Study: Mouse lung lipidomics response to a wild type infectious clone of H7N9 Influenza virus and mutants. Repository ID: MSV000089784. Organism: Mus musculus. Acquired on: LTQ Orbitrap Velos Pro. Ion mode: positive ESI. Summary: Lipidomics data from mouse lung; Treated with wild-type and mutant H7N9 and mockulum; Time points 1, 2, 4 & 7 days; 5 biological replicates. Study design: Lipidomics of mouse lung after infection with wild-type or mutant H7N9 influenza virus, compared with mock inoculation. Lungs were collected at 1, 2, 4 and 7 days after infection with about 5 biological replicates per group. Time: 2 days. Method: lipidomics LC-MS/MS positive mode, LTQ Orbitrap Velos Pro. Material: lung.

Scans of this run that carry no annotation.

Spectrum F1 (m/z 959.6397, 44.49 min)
MZ = [257.7721,358.1835,361.3292,435.4642,444.2383,581.7504,627.7648,654.0784,654.8823,662.7628,699.5750,703.5836,717.6857,755.4424,757.6498,758.6936,761.5240,789.5162,793.6490,803.9670,806.5338,836.6860,842.7754,854.7112,865.8594,877.5857,890.5389,896.9517,899.6483,913.9796,914.7778,915.9215,917.4995,923.7776,927.7231,941.8789]
RelativeIntensity = [8.4,10.2,11.7,9.9,8.9,12.0,11.3,27.0,24.6,8.0,42.0,9.5,8.5,12.0,12.6,8.8,10.7,8.9,8.5,9.3,13.4,9.2,23.4,16.8,20.3,16.3,15.6,10.9,30.7,22.2,16.8,8.7,15.0,21.7,10.3,100.0]

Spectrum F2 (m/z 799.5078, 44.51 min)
MZ = [184.0397,219.0608,234.1371,307.0372,363.1598,469.2643,524.6664,525.2865,581.3175,582.1104,604.5779,614.6261,631.3788,686.3853,687.4299,741.8929,743.4410,744.3699,781.7122]
RelativeIntensity = [1.1,2.9,1.8,6.9,22.4,3.5,2.3,19.7,66.2,3.1,2.5,2.3,2.5,1.1,17.3,1.5,100.0,2.9,2.1]

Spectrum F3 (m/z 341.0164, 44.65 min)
MZ = [85.0852,109.1340,111.1457,123.0544,125.0864,137.1642,139.0379,151.1570,153.1466,165.1862,181.0509,183.0241,187.1318,191.1659,201.1925,211.0735,235.0240,247.1899,249.2111,255.2787,265.1287,267.3159,275.1359,280.3361,281.2711,285.2238,295.2973,296.1586,299.2074,305.3264,322.3193,323.1810,324.1318,324.9388,325.9170,326.9886]
RelativeIntensity = [3.2,7.6,3.2,10.4,1.7,9.2,1.8,2.1,1.7,5.8,2.0,2.3,2.2,1.7,2.2,2.7,2.7,3.8,8.9,1.7,7.6,24.4,3.0,2.4,19.1,35.8,9.8,3.4,6.6,5.8,16.7,27.5,4.5,100.0,14.6,2.9]

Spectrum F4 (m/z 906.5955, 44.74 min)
MZ = [249.1730,286.9590,341.0057,355.1111,429.0684,430.1953,465.4073,477.5025,503.2392,585.5461,592.1818,601.7242,623.7284,627.7208,645.5505,646.5275,688.4962,689.3871,721.5391,753.6310,768.4489,774.6968,819.5964,825.6995,843.7173,846.5746,847.5994,848.6832,856.7386,861.3698,865.4069,870.7783,878.4745,888.0569,888.7997,889.5818]
RelativeIntensity = [7.0,36.6,25.8,47.2,100.0,17.4,9.5,7.3,12.8,8.5,10.8,22.7,6.5,29.5,7.2,14.0,14.0,6.8,9.3,10.4,6.8,7.8,15.1,12.3,16.0,6.9,10.0,97.1,7.3,12.8,11.5,9.4,8.2,9.6,36.0,27.7]

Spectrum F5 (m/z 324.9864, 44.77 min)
MZ = [109.1307,123.1065,149.0378,151.0966,155.1341,163.1235,179.0002,183.0791,191.1237,193.0993,195.1510,197.1697,207.1768,209.1303,212.1193,213.1427,233.2342,235.2114,237.0665,241.2232,251.1640,265.2252,267.3004,268.2006,269.1635,279.1945,280.1308,281.1813,283.2002,284.1003,288.2365,289.2309,293.1314,306.2096,307.2173,308.3287]
RelativeIntensity = [3.7,5.5,3.5,3.9,2.7,4.3,3.3,2.6,4.7,5.0,8.2,2.8,3.8,5.1,3.5,3.4,2.9,3.1,10.0,3.4,7.1,12.8,18.0,7.5,4.2,31.7,8.6,2.9,3.6,4.6,5.0,15.9,4.3,30.5,100.0,8.0]

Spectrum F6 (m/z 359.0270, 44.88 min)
MZ = [99.0678,123.1152,171.1536,185.1052,197.1007,204.1955,205.1789,213.1687,245.1849,246.2839,247.0295,253.2219,256.1422,267.2954,268.0136,269.1394,269.9649,271.1731,277.3076,278.2481,279.2299,282.2066,285.1742,295.1727,296.2272,299.3337,301.1978,302.3474,303.3660,311.3813,313.2057,314.2600,315.0295,317.1752,341.3261,342.3339]
RelativeIntensity = [6.1,9.4,3.2,4.1,3.4,6.7,7.1,7.1,3.8,4.0,3.3,3.3,3.0,5.2,3.9,6.6,3.1,17.4,5.5,7.3,3.7,7.2,4.1,11.9,24.2,16.7,6.2,6.0,11.3,3.9,36.6,100.0,8.0,27.1,53.9,32.6]

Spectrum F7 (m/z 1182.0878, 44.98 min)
MZ = [455.3377,522.6627,573.0614,573.8159,601.0027,603.2612,627.5922,673.1401,673.8143,701.0635,702.0821,774.6680,798.4454,804.8777,839.1404,903.0397,931.6846,956.7295,992.4471,1041.5454,1042.7893,1048.6278,1051.9691,1074.5902,1077.8481,1097.1630,1107.0516,1119.7111,1122.0017,1138.9036,1143.8717,1145.4878,1149.8231,1163.9142,1165.0726,1166.0571]
RelativeIntensity = [2.8,1.7,29.9,2.9,74.9,2.2,1.8,25.4,1.4,91.9,4.4,2.6,3.4,2.6,1.7,2.4,4.0,2.1,2.1,1.4,1.7,2.1,2.2,1.6,2.0,1.6,1.7,2.9,2.7,2.7,1.8,1.8,1.9,11.7,100.0,2.6]

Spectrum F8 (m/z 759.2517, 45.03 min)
MZ = [183.9727,185.0402,221.0062,281.0638,282.0188,341.0471,355.1102,356.0778,392.1632,414.9884,429.0819,430.0788,476.2990,497.3531,502.9862,504.1180,520.2200,525.5226,565.5997,573.8096,575.5979,587.4778,611.6644,618.5480,629.4553,661.6271,696.5986,698.2660,699.5272,700.5554,701.6940,703.2504,715.7982,740.8092,741.6635,742.4934]
RelativeIntensity = [100.0,6.2,2.7,16.6,11.6,5.3,4.0,2.2,1.4,2.9,7.3,10.9,1.3,1.7,15.3,20.0,1.7,1.4,2.7,1.7,1.3,3.2,1.8,2.2,1.5,1.7,2.4,2.2,10.6,6.9,2.2,2.7,1.6,2.6,10.4,2.5]

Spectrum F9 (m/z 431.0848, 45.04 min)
MZ = [318.9724,320.9352,341.0212,342.0147,342.9982,343.9036,360.0498,361.0150]
RelativeIntensity = [2.6,5.6,19.4,27.7,100.0,2.3,1.1,2.8]

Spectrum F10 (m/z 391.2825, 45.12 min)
MZ = [113.0949,148.9406,167.0012,233.1833,254.2437,261.1105,279.1195,280.1508,289.1876,333.2838,345.2550,373.2881,374.3328]
RelativeIntensity = [32.8,100.0,22.4,1.7,1.1,18.2,92.8,1.5,1.6,1.2,1.1,7.1,1.5]

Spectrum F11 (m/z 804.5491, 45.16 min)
MZ = [184.0319,444.3296,478.3893,494.3816,496.4400,503.1995,605.5604,619.6427,620.6515,621.6089,632.5897,663.6364,741.6083,743.3815,744.5789,745.5413,746.6029,759.9845,761.6074,785.7773,786.7646,787.6771]
RelativeIntensity = [100.0,1.4,1.1,1.4,1.4,1.2,5.5,28.3,2.7,2.6,1.5,2.9,1.2,1.0,13.9,17.9,1.4,1.3,1.1,1.6,8.8,1.2]

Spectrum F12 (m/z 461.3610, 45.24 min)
MZ = [99.1211,113.0501,123.1519,141.1279,149.0041,155.1149,167.0242,221.2162,237.1191,287.3258,289.1611,290.8677,295.3286,303.0426,304.0490,307.1345,307.8916,321.2600,321.9074,331.3829,361.2794,379.1104,398.2942,403.3577,404.2704,425.4902,443.4193,445.0127]
RelativeIntensity = [37.2,8.6,1.3,77.8,18.7,50.2,5.9,1.7,1.6,1.4,100.0,2.8,2.2,85.9,1.8,24.1,4.2,30.0,1.3,1.2,1.7,1.6,2.5,1.1,1.7,3.4,7.1,11.7]

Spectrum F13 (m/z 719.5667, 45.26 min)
MZ = [184.0535,185.0398,657.6665,702.6626,703.6853]
RelativeIntensity = [100.0,15.5,1.3,25.9,1.1]

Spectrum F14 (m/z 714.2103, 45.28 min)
MZ = [184.1741,266.9304,281.1297,283.1917,285.1186,326.2551,327.3463,339.2897,346.0413,355.0204,356.2567,371.0449,371.7265,373.0568,376.9783,429.0943,446.7908,455.3482,458.3387,531.5574,532.4511,573.3997,604.9748,615.6520,616.5049,627.6821,639.4407,651.4633,654.5769,655.4517,656.4324,669.4094,685.6515,695.6804,696.4182,697.5457]
RelativeIntensity = [3.5,4.9,2.0,1.7,2.3,1.7,1.8,1.8,1.4,53.2,2.1,100.0,5.3,5.7,1.7,2.0,2.6,2.3,1.5,5.7,1.5,11.0,2.4,4.4,2.8,1.5,2.4,1.7,7.5,62.2,2.3,2.6,1.8,8.7,8.1,1.9]

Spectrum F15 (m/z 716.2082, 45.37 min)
MZ = [183.9565,266.9243,268.0723,281.1236,296.9513,344.1478,353.2404,355.0167,356.0869,357.1151,371.1085,372.1133,373.0511,375.2314,429.0984,445.1335,446.9889,519.3654,531.5886,532.5632,547.5793,575.5499,609.4080,617.5852,640.2930,651.3340,653.5634,656.4691,657.5328,666.2299,667.2516,671.5529,681.1724,697.6354,698.5616,699.5543]
RelativeIntensity = [100.0,6.6,6.7,5.5,5.3,4.2,6.3,49.1,23.4,47.4,75.0,34.6,73.8,6.4,57.2,28.5,5.2,3.9,6.8,5.1,13.7,24.8,5.4,4.2,6.6,6.0,4.8,49.0,6.0,9.3,38.1,9.1,37.4,14.8,35.5,5.7]

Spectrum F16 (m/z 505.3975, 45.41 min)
MZ = [135.1075,138.1495,153.0081,175.0304,181.0909,192.1066,195.0747,204.2570,221.2153,253.2220,268.2586,276.1724,281.0464,283.0553,286.0772,293.1242,308.2799,331.3641,341.3431,342.0872,373.3454,392.3951,393.4630,413.3598,417.1751,418.3677,430.4498,442.3795,445.4711,446.2818,447.4355,448.3332,460.3154,461.0980,487.4242,488.3488]
RelativeIntensity = [4.5,3.8,3.8,4.0,5.0,3.9,5.2,5.3,4.9,3.8,4.2,4.3,11.7,5.0,5.1,4.2,4.2,8.1,7.7,4.5,5.9,5.6,4.4,6.1,4.4,10.2,4.7,18.6,21.7,11.4,13.5,3.8,69.7,6.4,100.0,30.7]

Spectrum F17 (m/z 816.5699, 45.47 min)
MZ = [183.9946,185.0168,456.2050,466.2516,476.3385,503.3903,546.4480,599.7169,613.9867,627.7224,629.6531,630.6003,631.6166,632.5109,644.8283,647.6339,675.6536,718.8723,731.6680,756.5887,757.5956,758.6810,771.1554,773.6533,798.7764,799.7314]
RelativeIntensity = [17.4,1.5,2.9,1.0,1.2,1.0,2.5,1.5,1.3,1.4,3.8,6.9,100.0,2.2,1.9,4.3,1.4,1.5,1.3,2.4,3.1,4.1,1.1,2.1,15.4,2.1]

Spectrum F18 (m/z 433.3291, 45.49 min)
MZ = [85.1040,99.1046,127.0861,141.0459,148.9983,167.0568,195.2411,208.9991,210.9508,212.9744,217.0053,239.0721,268.9645,275.1517,287.7994,289.1251,290.0404,293.2061,307.2260,318.9746,320.1233,320.9223,321.9471,322.9529,323.9120,343.0733,344.0937,345.0237,346.0015,370.2336,372.9291,377.2135,388.3957,414.7385,415.4680,416.2692]
RelativeIntensity = [31.0,13.3,55.8,60.7,20.3,1.5,1.4,2.9,5.0,1.6,1.2,2.0,1.6,100.0,2.1,87.2,2.4,27.0,26.3,4.7,1.3,45.2,3.5,33.9,1.9,4.4,3.1,6.9,1.7,2.4,1.5,1.4,2.5,2.9,12.8,2.5]

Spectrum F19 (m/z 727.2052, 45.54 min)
MZ = [184.0050,398.4001,413.3754,543.5695,544.5934,547.4302,548.4980,561.4460,562.4088,586.6663,607.8013,628.6769,629.7146,663.5493,664.5553,667.4574,668.5031,669.4924,681.5354,682.5580,683.6947,708.4968,709.5342]
RelativeIntensity = [2.8,1.8,1.7,5.7,2.9,3.3,3.0,3.8,3.2,1.0,1.1,1.2,8.3,1.1,2.8,32.9,20.3,1.7,52.1,100.0,2.4,1.2,2.8]

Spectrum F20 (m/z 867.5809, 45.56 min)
MZ = [184.0411,277.1434,386.4461,393.1653,422.2865,431.3070,509.1693,564.4604,583.2094,603.5470,604.5991,607.6395,610.1267,623.6703,652.6675,660.7889,675.3047,681.7346,682.6747,684.7639,686.6816,727.6321,737.3650,773.5005,779.5629,782.6298,793.4838,804.1061,806.2430,807.5490,808.4413,809.6949,832.2876,834.4429,849.6460,850.6925]
RelativeIntensity = [14.8,11.1,9.1,10.6,9.9,11.1,9.5,8.9,12.7,12.0,90.2,18.6,10.6,23.5,25.4,17.5,8.9,27.7,100.0,13.7,32.6,22.3,9.1,21.6,12.2,78.1,18.5,9.8,9.0,41.0,24.5,21.7,10.8,11.1,57.8,12.5]

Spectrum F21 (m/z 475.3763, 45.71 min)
MZ = [85.1012,97.1295,99.0785,113.0842,123.0673,141.0669,148.9251,155.0572,166.9943,169.1305,213.2206,217.1012,269.2824,289.0983,289.7408,303.0760,307.2039,317.1165,318.3386,321.1940,335.2112,339.4054,363.1027,387.2915,391.3117,393.1295,394.4231,412.2616,415.2039,417.3788,419.1834,419.8208,430.3106,457.4534,458.4989,459.2829]
RelativeIntensity = [26.2,3.2,33.0,21.2,1.1,66.0,11.9,37.9,3.0,40.6,1.1,1.1,1.3,100.0,4.9,62.8,37.7,67.2,1.5,22.3,18.9,2.6,1.6,3.3,1.2,1.1,1.2,1.3,3.9,1.7,10.8,1.4,2.4,10.6,2.3,1.5]

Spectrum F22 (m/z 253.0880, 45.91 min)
MZ = [59.0799,97.1020,98.9507,123.1341,125.1445,137.1609,138.1037,141.1525,143.1785,151.1454,153.1231,155.1861,157.1370,161.1161,165.1633,167.2015,169.1242,175.0354,177.0964,179.1307,189.1446,191.2423,192.9673,194.0629,195.0352,197.1230,199.0825,207.2013,208.1185,209.1583,211.0048,211.9214,217.2334,225.2170,235.1669,236.2502]
RelativeIntensity = [30.9,1.8,1.3,1.8,3.6,3.0,1.3,2.3,1.4,2.8,2.1,2.2,2.2,3.2,2.2,2.4,6.2,2.7,8.6,4.8,4.3,1.1,13.1,1.1,68.2,7.9,1.3,18.2,1.7,1.1,84.9,1.4,26.1,3.4,100.0,7.9]

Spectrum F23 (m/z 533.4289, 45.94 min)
MZ = [141.1009,239.1397,245.2384,253.0582,271.0721,307.3210,325.1713,329.3250,339.1077,375.3605,401.3016,402.1738,403.3750,415.3411,423.3853,429.2493,431.3176,432.3990,434.5291,452.3665,457.2802,459.2173,470.3274,473.3558,475.4013,477.0986,487.2470,488.4151,489.4196,497.5779,498.3886,505.3652,515.4738,516.2921,517.1778,524.9402]
RelativeIntensity = [5.0,9.4,6.8,6.7,5.7,13.1,5.5,9.4,13.4,7.9,5.4,6.1,6.6,8.2,5.5,8.7,11.1,18.8,5.2,4.9,6.0,7.8,5.1,20.3,28.1,15.8,9.4,80.7,21.8,6.6,5.8,6.6,100.0,30.6,8.1,8.4]

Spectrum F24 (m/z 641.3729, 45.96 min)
MZ = [151.8271,194.9471,265.0350,283.1925,312.2920,353.4059,354.1764,355.3726,367.1498,411.1854,453.1606,455.1483,456.3476,484.4171,495.1539,501.3802,517.4805,535.4421,542.4286,543.5886,551.2176,559.4528,560.5061,562.4440,565.4496,577.5287,578.5439,581.4530,583.4689,588.6823,595.8727,596.5846,609.5248,622.8495,623.5629,624.4559]
RelativeIntensity = [3.6,100.0,4.3,4.2,4.7,8.2,3.6,29.5,4.2,4.0,5.3,5.2,23.4,3.9,4.9,4.5,5.6,8.8,12.8,4.3,5.1,5.5,16.5,6.8,4.4,16.1,23.5,8.7,18.9,4.7,12.2,12.3,11.9,13.0,36.7,17.2]

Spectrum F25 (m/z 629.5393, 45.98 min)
MZ = [175.1892,181.1270,191.1189,203.1302,204.2383,269.2317,270.2097,271.3040,285.1603,288.2680,289.2973,291.3416,325.2636,326.3459,327.3824,339.3020,341.3338,342.3298,343.3045,344.4040,345.3016,369.3658,377.3093,396.4658,397.2974,475.3984,517.3828,537.5389,541.5660,553.4200,555.5401,566.4290,569.5524,571.3651,611.5428,612.5591]
RelativeIntensity = [1.1,1.3,1.3,5.4,1.8,3.0,7.4,2.9,1.6,1.3,1.9,1.9,1.6,1.5,1.5,1.2,56.2,100.0,61.5,3.7,4.3,1.3,1.2,3.0,1.3,1.0,1.2,1.8,1.2,1.1,1.0,1.6,1.1,1.7,8.4,5.4]

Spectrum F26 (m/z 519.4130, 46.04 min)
MZ = [175.0151,179.0272,195.0225,208.1935,236.9297,253.1432,267.1824,277.1700,281.0974,347.0334,355.1560,371.2346,410.0228,412.2284,431.2349,433.2781,438.3784,442.3524,443.2930,445.3735,456.4015,457.4188,459.4632,460.5329,461.3783,473.3651,474.3058,475.2285,483.4615,487.4341,488.3219,500.4148,501.4308,502.3716,503.1921,510.8442]
RelativeIntensity = [4.3,4.4,9.4,4.3,7.4,6.1,4.6,5.4,9.5,4.2,5.0,8.4,5.4,4.3,7.1,4.2,7.5,4.2,9.2,5.4,11.3,6.9,8.9,4.3,18.3,6.9,69.3,6.0,6.8,7.4,4.8,12.5,100.0,35.7,25.7,7.1]

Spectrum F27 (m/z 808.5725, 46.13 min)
MZ = [183.9769,184.9626,186.0420,521.4384,613.6041,623.5046,625.4731,667.6859,721.6499,749.5957,790.1555,790.7661]
RelativeIntensity = [100.0,21.0,5.5,1.4,1.7,15.3,1.1,2.0,1.9,1.8,2.1,1.6]

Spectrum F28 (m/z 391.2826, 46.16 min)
MZ = [113.0671,148.9400,166.9521,233.1066,251.0764,261.0850,279.0994,279.9991,289.2217,331.2050,346.2697,373.3745]
RelativeIntensity = [32.3,100.0,21.5,1.2,1.2,24.8,99.8,1.3,1.2,1.1,1.3,8.8]

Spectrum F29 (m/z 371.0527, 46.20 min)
MZ = [129.0239,147.0565,161.0343,195.0168,203.1288,237.1183,241.1142,259.1907,269.1122,287.0745,294.9605,311.1519,313.2568,314.2181,325.2328,326.2105,329.0013,329.8443,352.2742,353.1465,355.0709,356.0745]
RelativeIntensity = [5.0,4.5,1.1,10.9,1.0,1.8,4.7,16.5,1.3,1.2,6.1,5.9,1.6,3.6,3.6,1.3,59.9,1.8,2.1,16.0,100.0,1.8]

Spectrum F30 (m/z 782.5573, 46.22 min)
MZ = [184.0107,185.0064,185.9543,422.2735,565.6234,599.5662,641.6449,701.5116,722.6100,723.5348,763.7336,764.7109,765.7324]
RelativeIntensity = [100.0,20.9,7.5,1.3,4.0,3.8,4.1,1.1,1.5,14.1,1.1,4.1,2.2]

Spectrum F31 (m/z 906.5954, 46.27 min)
MZ = [267.0237,281.1289,287.0997,341.0629,355.0829,429.0734,429.8835,601.5850,603.6272,615.6534,627.4075,647.6298,697.4758,716.5334,721.8040,752.5704,775.5483,778.5596,780.2881,788.5728,789.6071,794.6842,804.5447,805.6151,819.6166,820.5125,821.6370,830.8821,843.9091,844.6997,846.5817,847.8032,848.7631,861.6519,888.7511,889.7677]
RelativeIntensity = [6.4,12.7,13.8,20.0,38.0,100.0,8.4,18.1,7.5,6.5,33.6,7.3,6.9,6.0,8.9,13.2,8.6,9.7,6.6,7.9,6.0,12.2,6.4,7.8,37.3,10.5,15.1,8.4,11.2,13.1,8.0,13.6,30.3,51.4,41.0,25.7]

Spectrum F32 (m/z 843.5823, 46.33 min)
MZ = [95.0852,124.9996,172.1069,184.0723,185.0764,186.0753,193.0366,198.2299,198.9734,283.1844,399.0535,501.8317,540.2982,576.4921,613.3771,646.2260,778.9328,807.9188,826.1886,829.8088]
RelativeIntensity = [4.1,9.8,5.3,100.0,11.1,6.9,31.9,5.2,39.7,4.1,7.0,4.1,4.8,5.3,4.6,4.9,4.9,4.2,4.9,4.0]

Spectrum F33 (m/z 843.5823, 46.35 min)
MZ = [199.0634,435.7503,483.3095,492.4309,518.4885,519.3814,557.4688,565.5890,583.5908,592.4581,603.2661,615.5133,626.5259,640.4594,651.6270,656.8153,657.6764,658.6975,667.6992,669.7076,676.6940,713.8381,742.6338,745.8358,753.5551,757.5577,758.6237,783.8197,784.5764,785.5647,797.8224,807.7734,808.6812,811.6198,825.7462,826.6239]
RelativeIntensity = [10.0,4.8,11.0,5.7,4.1,5.2,4.3,4.3,73.0,4.9,7.6,6.9,9.3,4.5,26.3,21.7,20.7,100.0,8.8,4.5,4.4,5.3,4.6,5.6,4.8,7.2,22.6,11.5,23.3,16.1,4.7,5.9,5.1,7.3,36.9,5.5]

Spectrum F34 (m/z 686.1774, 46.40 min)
MZ = [149.0438,151.0429,167.0543,184.0722,207.0325,221.0837,223.0625,225.0419,226.0419,227.0254,266.9969,268.9725,281.0500,285.0084,287.0025,297.0802,299.0606,341.0164,342.0143,343.0148,355.0684,356.0674,357.0645,359.0272,360.0276,361.0242,364.0093,371.0965,373.0786,402.9850,420.9902,429.0869,430.0889,431.0864,551.6660,552.4216]
RelativeIntensity = [5.8,1.2,1.3,5.3,1.7,3.9,50.8,20.8,1.1,1.5,3.0,1.2,38.5,21.1,1.1,6.3,49.7,10.2,1.7,2.7,100.0,1.6,3.1,19.6,3.6,7.5,1.0,2.8,1.4,1.2,1.1,15.7,1.8,2.8,1.2,1.4]

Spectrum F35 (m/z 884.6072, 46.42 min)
MZ = [121.8797,184.0723,202.1895,207.9973,262.0506,309.0401,340.7957,341.3051,403.8517,460.6942,513.2317,594.6176,619.4647,715.1910,796.4945,797.5020,839.1942,845.7405,877.5543,884.6036]
RelativeIntensity = [4.0,32.0,5.2,9.0,12.2,4.7,5.0,8.2,5.3,5.2,8.0,6.2,6.1,5.7,5.9,64.8,5.0,4.7,5.2,100.0]

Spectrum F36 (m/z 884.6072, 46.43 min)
MZ = [184.0918,258.0850,258.7170,363.1741,419.8624,514.3313,522.4409,537.2767,573.5684,579.4866,591.8363,600.1331,612.6228,624.6281,627.6825,641.6047,681.6267,685.6593,699.6160,700.5952,738.6984,743.7959,778.6769,783.6970,786.7794,792.5452,797.6621,802.7123,824.9152,825.9264,826.6731,828.6252,848.6987,849.6877,853.4963,866.6168]
RelativeIntensity = [3.1,30.6,3.1,3.2,3.1,3.4,3.1,3.4,2.9,2.9,2.9,2.8,3.3,3.3,62.0,4.0,5.8,3.1,74.9,5.1,3.0,3.6,14.8,41.1,2.9,6.9,100.0,22.5,9.6,3.6,11.1,4.9,8.6,2.9,2.9,27.9]

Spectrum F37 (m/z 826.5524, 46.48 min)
MZ = [184.0020,221.9597,245.2103,269.1467,300.1725,307.2679,341.3337,496.5313,575.0485,601.6420,605.4545,607.3533,619.4723,627.5765,628.3043,641.5942,642.5297,643.5369,654.6425,685.4838,725.5089,726.3706,728.7766,732.7540,739.5475,741.5254,742.1854,766.5277,767.5612,768.6456,782.7498,783.5641,791.6281,808.0081,808.6737,809.6948]
RelativeIntensity = [24.0,6.4,2.6,3.0,3.0,2.2,2.9,2.4,2.4,3.2,2.0,2.1,2.8,100.0,2.6,46.9,4.3,6.0,4.8,6.6,5.7,2.7,3.0,2.1,6.0,11.7,2.6,3.1,42.2,10.9,2.9,4.9,2.1,10.0,63.4,8.1]

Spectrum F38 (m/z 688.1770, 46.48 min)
MZ = [149.0442,184.0723,207.0305,223.0625,224.0627,225.0443,226.0406,227.0379,273.7928,281.0497,282.0512,283.0472,285.0080,286.0081,287.0052,297.0818,299.0605,300.0617,301.0573,343.0152,355.0688,356.0688,357.0658,359.0277,360.0262,361.0250,429.0836,430.0883,431.0845,485.5691,488.2299,535.5101,547.4709,555.2954,555.4457,601.1341]
RelativeIntensity = [7.7,46.9,5.8,89.3,24.4,38.5,9.9,7.8,5.2,47.3,16.2,35.9,32.7,11.3,17.6,8.9,70.6,28.3,46.8,8.1,91.3,42.9,100.0,11.7,10.6,19.1,11.6,5.6,20.6,5.6,5.0,5.9,6.3,4.8,5.0,5.6]

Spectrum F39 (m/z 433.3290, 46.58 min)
MZ = [99.1021,127.0849,141.0618,148.9484,167.0880,208.9398,210.9361,239.1044,251.1944,269.0543,275.0970,275.8692,286.7745,289.0832,293.1412,303.2156,307.1978,318.8928,320.9471,322.0268,322.9013,323.8924,342.9728,345.1904,351.2639,369.4367,370.2001,373.2515,375.3095,376.2607,377.1411,387.6724,388.3582,415.3671,416.3041,425.0147]
RelativeIntensity = [15.2,60.3,63.0,23.6,1.7,3.2,5.8,2.3,1.1,1.2,91.7,2.7,1.0,100.0,29.7,1.0,30.2,7.1,40.4,2.7,28.6,1.9,1.0,1.9,1.0,1.0,3.9,2.5,1.9,1.2,1.7,1.4,4.0,13.4,4.6,2.4]

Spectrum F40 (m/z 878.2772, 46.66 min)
MZ = [206.9866,266.9803,281.0556,297.1058,306.0611,341.0436,355.0623,355.8931,371.1075,389.1610,429.1629,445.1867,503.1674,505.2732,519.2502,574.4352,577.0859,594.2596,693.6445,695.5710,776.6934,783.5648,790.3734,791.5825,793.5579,801.5975,802.6216,813.6096,815.1621,818.6205,819.5551,842.3755,846.7284,859.8058,860.6809,861.5659]
RelativeIntensity = [2.5,7.3,23.4,3.4,2.2,13.2,100.0,3.0,38.0,2.2,30.1,34.2,29.6,1.9,12.3,2.0,14.7,3.3,9.5,11.5,3.5,2.0,2.9,22.8,2.0,2.9,2.0,3.8,60.7,6.2,49.6,1.9,2.2,4.1,12.0,2.5]
